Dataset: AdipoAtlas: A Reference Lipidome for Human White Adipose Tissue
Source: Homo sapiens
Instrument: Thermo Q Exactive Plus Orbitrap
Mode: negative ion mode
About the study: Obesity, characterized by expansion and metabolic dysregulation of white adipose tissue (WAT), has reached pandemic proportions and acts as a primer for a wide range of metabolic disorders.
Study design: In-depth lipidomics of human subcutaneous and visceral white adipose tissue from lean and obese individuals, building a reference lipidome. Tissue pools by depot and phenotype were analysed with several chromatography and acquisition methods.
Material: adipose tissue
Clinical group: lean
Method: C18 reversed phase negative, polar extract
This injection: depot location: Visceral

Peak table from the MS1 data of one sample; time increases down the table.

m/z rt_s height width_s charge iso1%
666.277 380 3.9e4 16 1 28
281.248 380 3.7e4 15 - -
374.291 380 1.0e6 9 1 21
608.318 380 4.4e5 14 1 30
676.305 380 2.2e5 14 1 27
364.262 380 1.7e5 10 1 23
530.302 380 8.5e4 15 1 24
744.293 380 8.0e4 15 1 38
480.309 380 5.5e4 13 - -
670.289 380 5.0e4 11 1 41
812.280 380 4.4e4 14 1 30
806.264 380 3.6e4 16 1 39
172.958 381 4.8e4 8 - -
687.411 383 7.4e4 10 1 46
288.936 386 9.0e4 13 1 15
452.278 386 4.9e4 10 - -
134.865 388 7.3e5 9 - -
206.973 391 7.3e5 17 - -
288.936 391 9.4e4 8 - -
322.214 392 3.6e4 10 - -
631.349 393 5.3e4 16 - -
641.378 394 4.7e5 14 - -
575.396 394 1.9e5 13 1 16
321.210 394 1.8e5 10 - -
777.352 394 9.2e4 14 1 31
710.368 394 6.6e4 13 - -
771.335 394 5.8e4 13 1 29
513.368 394 4.9e4 12 1 30
699.336 394 3.9e4 13 - -
572.384 395 2.4e5 13 - -
839.323 395 4.1e4 14 - -
563.361 395 7.5e4 14 1 34
574.394 396 1.1e6 13 - -
709.365 396 1.9e5 14 - -
642.381 396 1.4e5 15 - -
372.275 396 9.0e4 10 1 23
221.025 396 7.7e4 410 - -
703.348 396 5.5e4 15 1 37
206.973 396 7.9e5 6 - -
845.340 396 4.0e4 15 1 41
